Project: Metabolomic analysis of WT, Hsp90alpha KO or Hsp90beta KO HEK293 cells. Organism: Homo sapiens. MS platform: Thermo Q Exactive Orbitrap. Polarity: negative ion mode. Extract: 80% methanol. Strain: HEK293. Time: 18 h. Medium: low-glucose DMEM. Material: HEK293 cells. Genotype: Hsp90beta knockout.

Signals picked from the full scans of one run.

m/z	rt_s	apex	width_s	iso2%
285.085	446	5.8e5	16	-
203.082	448	5.2e6	16	-
148.044	451	1.5e7	14	4
230.047	451	9.0e5	15	5
149.047	451	8.4e5	14	5
141.017	456	4.4e6	40	-
92.034	456	1.7e6	5	-
160.061	458	2.2e6	14	2
243.062	459	3.2e6	16	2
92.034	460	9.0e6	4	-
89.024	465	1.1e8	5	-
171.027	465	9.8e5	9	-
91.031	467	2.3e6	10	-
91.029	467	9.4e5	13	-
204.048	468	9.4e5	15	-
201.038	469	1.1e6	15	2
171.027	469	1.1e6	15	-
89.024	470	1.4e8	8	-
75.009	470	5.7e5	8	-
92.034	473	6.6e7	14	1
112.986	473	1.1e6	14	-
115.040	473	6.3e5	26	-
146.046	474	8.8e5	8	-
75.009	474	6.3e5	10	-
89.027	475	7.2e5	12	-
90.028	477	3.2e6	6	-
103.040	477	7.5e5	24	-
92.034	478	4.2e7	11	-
87.009	478	7.4e5	113	-
121.029	480	5.9e5	74	-
116.072	484	3.5e7	13	-
75.009	485	6.8e5	22	-
196.059	486	7.5e5	11	-
114.056	488	3.3e7	15	5
141.017	488	4.3e6	22	-
129.056	488	7.6e5	40	-
89.024	490	3.1e7	7	-
151.061	490	1.8e6	16	6
117.075	490	1.6e6	9	-
210.038	494	1.3e6	26	-
213.013	494	7.3e5	20	-
112.986	496	1.2e6	13	-
115.059	496	1.1e6	7	-
128.035	499	8.8e7	15	1
279.060	499	4.0e6	15	2
257.078	499	1.3e6	10	-
430.084	499	6.6e5	12	-
151.026	500	8.9e5	17	-
130.087	502	2.0e6	8	-
138.020	505	3.2e6	184	-
297.070	505	1.0e6	10	1
115.040	505	6.7e5	87	-
112.986	506	1.2e6	65	-
89.024	509	1.2e7	5	-
92.034	509	5.2e6	6	-
121.029	510	5.9e5	113	-
220.119	515	1.5e6	12	-
89.024	517	8.9e6	7	-
308.099	517	6.0e5	12	-
222.134	519	9.1e5	7	-
179.056	520	7.1e5	21	-
215.033	521	7.8e5	22	28
180.066	523	2.0e7	15	1
262.069	523	1.3e6	21	-
383.122	523	8.7e5	10	-
326.109	523	6.4e5	15	4
121.030	525	5.9e5	6	-
89.024	526	8.6e6	28	-
231.023	526	7.3e5	14	-
349.101	526	6.0e5	12	-
146.046	527	2.5e7	14	2
315.081	527	9.8e5	10	5
116.035	527	9.1e5	20	-
228.049	530	7.0e5	15	-
201.025	533	1.6e6	144	14
157.037	533	7.7e5	5	-
217.003	535	2.3e6	212	-
92.035	541	2.7e6	9	-
157.037	541	1.7e6	13	-
223.068	544	6.3e5	16	-
141.017	545	5.1e6	73	1
187.092	545	1.7e6	14	-
217.048	545	1.0e6	18	33
181.072	546	2.8e6	17	1
383.114	554	1.4e6	14	7
89.024	555	5.5e6	14	-
164.039	562	2.0e6	14	5
89.024	564	5.1e6	6	-
221.053	567	4.4e6	15	-
223.050	567	1.3e6	15	-
248.072	567	5.5e5	17	-
88.040	569	1.6e6	5	-
92.034	571	2.8e6	49	-
212.065	571	1.3e6	12	2
88.040	574	6.5e6	5	-
138.020	574	3.0e6	6	-
112.986	574	1.1e6	6	-
316.116	576	2.6e6	15	2
316.134	576	1.0e6	10	-
242.080	576	5.6e5	15	-
130.051	577	4.3e6	13	-
316.145	577	1.8e6	20	3
387.165	577	1.2e6	12	3
283.113	578	2.9e6	16	-
141.017	578	2.6e6	13	-
310.125	578	7.1e5	20	-
392.201	579	7.9e5	12	-
130.062	580	1.9e7	13	1
261.131	580	1.7e6	12	-
88.040	582	1.1e7	10	-
127.051	584	1.3e6	7	-
139.043	584	1.2e6	5	-
131.046	584	6.1e5	12	-
91.050	586	7.5e5	5	-
74.025	588	2.1e6	6	-
271.102	588	2.0e6	13	-
112.986	588	1.2e6	14	-
249.120	588	8.0e5	11	-
88.040	589	1.4e7	4	-
138.020	589	3.3e6	35	-
118.046	589	7.9e5	13	-
138.040	589	6.5e5	6	-
307.113	589	6.5e5	12	-
118.054	589	6.0e5	13	-
119.054	590	4.9e6	14	-
72.009	590	1.6e6	14	-
118.051	591	1.1e8	14	1
304.134	591	1.4e7	14	2
298.114	591	5.3e6	14	2
303.131	591	8.5e5	14	-
154.062	592	2.7e7	14	1
88.040	592	1.6e7	17	1
139.043	592	4.4e6	13	-
185.076	592	3.7e6	39	-
74.025	592	2.2e6	8	-
259.091	592	1.9e6	11	-
91.050	592	1.7e6	13	-
340.145	592	1.7e6	13	-
138.040	592	8.8e5	8	-
245.097	592	7.5e5	39	-
295.102	592	7.1e5	11	-
334.125	592	6.0e5	13	-
135.030	594	9.2e6	13	-
141.017	594	2.2e6	4	-
130.087	594	1.5e6	20	-
179.056	594	1.4e6	38	-
287.052	595	9.5e5	16	7
200.054	596	1.0e6	15	-
124.007	598	2.6e6	5	-
294.096	598	1.0e6	7	-
245.043	600	1.9e7	14	2
141.017	600	2.5e6	13	-
112.986	600	1.2e6	14	-
248.053	600	6.8e5	14	-
251.063	600	5.9e5	14	-
271.004	606	2.5e6	10	9
96.970	606	2.3e6	5	-
445.107	606	1.6e6	7	8
249.022	608	1.3e7	9	9
221.053	608	1.2e7	7	-
320.092	608	8.6e6	10	4
215.033	608	4.5e6	8	35
223.050	608	4.0e6	7	-
108.012	608	3.7e6	14	-
216.088	608	1.8e6	6	-
98.967	608	1.4e6	9	-
499.051	608	1.1e6	7	19
220.049	608	6.8e5	7	-
172.098	608	6.6e5	7	-
124.002	608	6.4e5	5	-
270.076	608	6.0e5	14	-
193.082	608	5.8e5	7	-
130.062	609	2.9e6	6	-
92.034	609	1.6e6	9	-
377.085	609	1.5e6	11	27
286.124	609	1.3e6	19	-
166.039	609	1.2e6	6	-
124.002	609	8.2e5	7	-
280.104	609	6.7e5	15	-
125.007	610	1.4e6	13	-
79.957	610	8.8e5	6	-
124.007	611	1.5e8	13	6
125.011	611	3.9e6	13	-
145.056	611	1.2e6	7	-
140.976	611	9.8e5	5	-
125.004	611	7.2e5	12	-
159.984	611	7.0e5	13	-
112.986	614	1.7e6	11	-
72.943	614	1.1e6	6	-
130.062	614	1.1e6	9	-
70.946	615	1.3e6	7	-
195.976	615	1.2e6	20	-
89.970	615	5.8e5	21	-
145.069	615	5.7e5	17	-
87.973	616	8.5e5	20	-
145.062	617	2.4e8	15	1
146.065	617	1.5e7	15	2
181.038	617	1.1e7	14	34
127.051	617	6.5e6	15	1
146.059	617	1.9e6	15	-
88.004	617	6.5e5	19	-
378.098	617	6.3e5	21	14
140.976	619	1.4e6	17	-
142.973	619	1.3e6	20	-
381.107	619	1.2e6	15	3
193.979	619	8.7e5	20	-
197.973	619	5.8e5	20	-
94.990	620	2.4e6	30	-
96.987	620	9.7e5	12	-
112.986	621	2.0e6	8	-
70.946	621	1.4e6	6	-
145.067	621	1.0e6	18	-
92.928	622	8.4e5	13	-
308.099	623	8.5e5	18	-
130.889	623	6.8e5	24	38
128.892	623	6.1e5	22	-
94.925	623	5.9e5	15	-
168.043	628	9.5e6	7	-
138.020	628	2.4e6	13	-
154.062	629	2.9e6	18	-
204.020	630	1.3e6	13	37
92.928	630	1.2e6	8	-
94.925	630	8.9e5	26	-
176.056	630	8.0e5	32	-
80.917	630	5.5e5	12	-
131.046	632	7.6e6	11	4
181.966	632	1.2e6	12	-
331.072	632	7.9e5	21	-
112.999	632	6.1e5	131	-
110.001	633	5.8e5	11	-
104.035	634	4.2e6	5	-
225.099	634	5.6e5	13	-
74.025	635	5.7e6	10	5
138.020	635	2.8e6	7	-
698.087	638	3.0e6	16	38
540.053	638	1.2e6	16	12
214.049	639	4.0e6	14	2
662.108	639	1.2e6	16	10
576.033	639	9.4e5	16	36
195.051	640	1.2e7	13	1
74.025	640	4.9e6	11	-
313.135	640	1.8e6	13	-
321.130	640	1.3e6	14	-
132.946	640	9.2e5	30	-
134.895	640	6.7e5	27	-
129.056	642	8.1e5	140	-
92.034	644	1.6e6	43	-
104.035	645	5.5e7	10	2
107.045	645	4.5e6	13	-
140.012	645	2.6e6	13	-
318.076	645	1.1e6	12	4
142.009	645	1.0e6	13	-
165.040	645	9.1e5	18	-
96.970	646	5.9e6	32	-
305.045	646	4.2e6	25	4
98.967	646	1.9e6	23	-
174.088	648	4.6e6	12	-
307.115	648	3.9e6	12	2
131.082	648	1.0e6	12	-
210.065	648	9.8e5	12	33
276.085	650	8.0e5	11	-
242.097	652	6.7e5	9	-
292.080	652	6.1e5	13	-
346.055	653	4.6e6	15	8
328.115	653	1.2e6	8	-
351.072	653	1.1e6	15	-
168.043	655	4.9e7	6	-
74.025	655	1.2e6	11	-
78.959	657	7.5e5	5	-
620.149	658	1.0e6	12	60
254.012	658	6.4e5	15	-
218.035	659	5.0e7	14	32
437.078	659	1.4e6	13	63
584.170	659	7.6e5	13	40
168.043	660	6.2e7	11	1
401.101	660	3.9e6	13	36
228.064	660	3.5e6	14	-
201.071	660	9.1e5	16	-
242.080	661	8.8e7	15	1
425.146	661	2.0e6	11	-
78.959	663	1.1e6	11	-
88.004	664	9.5e5	70	-
154.027	665	2.1e6	15	-
272.089	666	9.6e5	19	-
489.142	667	4.2e6	14	3
306.076	668	1.8e8	16	4
796.240	670	9.4e5	12	-
141.017	671	1.4e6	37	-
613.165	672	1.9e6	12	9
98.967	673	7.8e5	12	-
75.009	673	7.4e5	160	-
119.035	674	6.0e6	46	-
138.020	674	3.6e6	44	-
112.986	674	1.7e6	52	-
92.034	674	1.5e6	32	-
129.039	674	1.1e6	5	-
102.056	674	1.0e6	5	-
329.112	677	3.6e6	14	11
115.040	677	7.0e5	12	-
146.040	678	2.7e6	11	-
146.038	678	9.4e5	9	-
129.056	678	8.1e5	16	-
147.043	679	1.5e6	14	12
293.099	679	9.1e5	13	16
146.046	680	3.7e8	14	9
128.035	680	2.1e7	22	7
102.056	680	1.6e6	9	-
132.030	681	1.4e6	4	-
150.059	681	1.1e6	13	-
152.002	682	3.3e6	13	6
292.080	684	7.5e6	13	4
286.060	684	2.8e6	13	5
315.081	684	1.5e6	14	22
129.039	685	1.3e6	25	-
133.033	686	1.2e6	5	-
328.058	687	5.5e5	44	-
160.061	688	1.1e6	12	-
141.017	690	1.9e6	17	-
382.550	691	1.1e6	15	-
267.072	692	6.0e5	14	-
138.020	693	3.8e6	19	-
301.065	693	8.2e5	14	18
275.088	693	7.5e5	12	17
88.040	694	1.5e6	20	-
218.067	694	1.0e6	13	10
101.024	694	9.5e5	63	-
132.030	695	1.1e8	14	6
135.040	695	2.0e6	13	-
287.050	695	7.8e5	11	-
87.009	695	7.0e5	122	-
302.099	697	1.9e6	13	-
92.034	697	1.4e6	18	-
115.004	697	1.0e6	14	7
239.077	699	1.0e8	14	2
291.049	699	8.4e5	8	-
179.056	700	5.7e7	14	1
215.033	700	2.7e7	17	33
225.061	700	3.6e6	14	3
161.045	700	1.3e6	17	-
130.087	700	1.1e6	20	-
101.024	700	9.0e5	34	-
110.985	700	7.1e5	12	-
247.093	700	5.6e5	12	-
231.062	701	9.9e6	11	3
188.056	703	4.1e7	12	5
261.073	703	9.6e6	11	12
119.035	703	6.6e6	28	-
300.049	703	2.3e6	11	-
243.062	703	7.5e5	12	-
144.067	703	6.3e5	10	-
170.046	703	5.7e5	11	-
92.034	705	1.3e6	8	-
141.017	706	2.4e6	20	-
162.041	706	9.4e5	12	-
145.051	707	5.6e5	26	-
174.041	709	6.3e6	4	-
314.119	709	1.1e6	11	13
237.055	710	1.2e6	12	5
233.078	710	5.5e5	11	-
119.035	711	6.4e6	34	-
243.042	711	8.6e5	8	-
174.041	713	6.0e7	5	-
221.060	713	2.8e7	12	4
130.051	713	1.4e6	6	-
171.006	715	1.2e6	11	6
92.034	715	1.1e6	5	-
130.087	716	1.1e6	12	-
432.096	717	1.4e6	11	-
174.032	717	9.0e5	14	-
78.959	718	2.2e6	5	-
92.034	718	1.3e6	14	-
138.020	719	3.7e6	14	-
130.051	719	3.4e6	6	3
129.056	719	8.0e5	38	-
177.040	721	1.6e6	113	-
349.089	721	6.1e5	11	11
174.041	722	1.8e8	13	3
78.959	722	5.3e6	9	-
385.076	722	1.7e6	11	6
115.040	722	7.2e5	42	-
75.009	722	7.0e5	41	-
273.038	722	6.6e5	13	-
175.038	722	6.3e5	14	-
210.028	723	8.1e7	12	1
96.970	723	1.0e7	10	-
421.064	723	8.1e6	11	2
192.018	723	7.2e6	12	-
114.020	723	1.3e6	17	-
843.154	723	8.7e5	10	7
120.981	723	8.7e5	12	-
289.995	723	6.0e5	12	-
632.105	724	1.7e6	12	5
156.030	724	1.1e6	21	-
323.028	725	1.4e6	13	29
211.026	725	8.6e5	13	-
328.045	727	1.1e6	13	5
130.087	727	1.1e6	29	-
203.067	727	6.2e5	13	-
429.032	728	9.4e5	14	-
637.063	728	7.3e5	11	13
